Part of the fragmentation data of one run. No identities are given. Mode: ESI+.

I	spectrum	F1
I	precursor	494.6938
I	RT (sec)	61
MZ  intensity
162.9084  32
200.1028  41
226.9503  100
362.9252  22
380.9106  33
425.1226  36
451.0052  31
470.4745  49
479.7335  33
492.4767  46
492.5490  36

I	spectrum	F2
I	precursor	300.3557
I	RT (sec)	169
MZ  intensity
109.1043  59
121.0627  60
121.0999  49
136.0366  59
209.1127  51
211.0651  50
219.0985  100
220.1039  71
235.1727  50
241.0471  59
248.1698  50
263.1265  52
265.0795  59
275.9885  77

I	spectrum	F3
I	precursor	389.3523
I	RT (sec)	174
MZ  intensity
149.0234  58
152.0365  54
164.9873  54
182.1138  55
186.0171  54
206.0627  60
251.0629  77
268.0732  97
279.0990  76
280.1070  70
308.9693  78
313.0677  63
341.0992  62
387.1870  100

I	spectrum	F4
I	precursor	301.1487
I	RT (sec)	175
MZ  intensity
145.1035  28
147.0802  33
196.1290  28
235.1344  31
235.1665  40
236.1148  30
257.2472  30
258.0529  51
259.0597  53
260.8016  31
286.0461  100
288.0531  28
299.1837  98
301.1526  28

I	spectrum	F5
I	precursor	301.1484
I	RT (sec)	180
MZ  intensity
177.0059  20
213.0938  20
215.8795  23
225.1266  22
237.1120  21
243.1151  21
251.1758  22
252.1227  19
258.0521  70
258.1035  21
259.0555  23
281.1840  20
286.0465  100
287.0446  45

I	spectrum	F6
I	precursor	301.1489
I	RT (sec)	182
MZ  intensity
111.0797  7
120.0897  8
153.0394  10
175.0287  8
225.1445  7
240.9858  10
241.1526  8
245.2358  7
258.0517  81
259.0547  16
286.0468  100
286.1637  8
287.0500  26
299.1171  8

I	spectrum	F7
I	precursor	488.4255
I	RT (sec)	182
MZ  intensity
125.0924  55
154.0206  60
209.1045  58
249.0142  51
323.1948  56
326.8800  56
389.6867  54
391.1767  54
409.2222  55
413.2693  100
414.2711  66
431.2867  62
433.6866  54
486.1574  62

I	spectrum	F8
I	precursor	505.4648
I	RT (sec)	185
MZ  intensity
135.1151  70
167.1069  70
187.1592  85
273.1817  73
360.1445  77
365.1670  73
422.1714  73
424.7509  71
428.7254  96
444.2338  73
448.2982  100
461.2262  78
502.0753  74
503.3173  74

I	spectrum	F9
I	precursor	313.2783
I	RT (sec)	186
MZ  intensity
88.0954  66
91.9234  81
94.0473  68
125.0615  65
151.1185  68
154.9458  66
180.0502  64
197.1201  68
211.0746  95
235.0986  84
246.7498  80
267.1025  66
275.1980  100
291.0451  69

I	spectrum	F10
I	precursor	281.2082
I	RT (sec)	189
MZ  intensity
127.0744  29
128.0609  32
128.9880  30
158.9314  34
196.0880  35
201.0872  29
202.0504  47
203.1057  100
225.1869  29
246.0972  32
249.1086  56
252.1961  33
279.1163  29
279.1962  34

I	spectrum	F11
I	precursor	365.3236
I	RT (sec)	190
MZ  intensity
131.0889  45
156.1394  45
193.8792  44
207.0958  81
221.1166  67
230.0798  46
233.1138  51
283.8936  55
319.1526  83
329.1329  51
349.2629  46
355.1852  54
363.1835  84
363.2172  100

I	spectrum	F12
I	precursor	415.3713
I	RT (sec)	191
MZ  intensity
105.0742  53
139.8296  58
149.0563  48
150.0613  52
195.0723  47
287.0806  48
289.1779  63
290.1735  60
316.1249  52
321.1219  65
335.1933  75
341.0679  53
373.2208  100
374.2284  50

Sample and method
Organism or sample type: Cyanobacteria
Instrument: maXis
Preparation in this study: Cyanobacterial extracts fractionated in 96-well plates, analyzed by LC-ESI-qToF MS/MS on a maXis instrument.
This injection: method: LC-ESI-qToF MS/MS, maXis
Dataset: Cyanobacteria
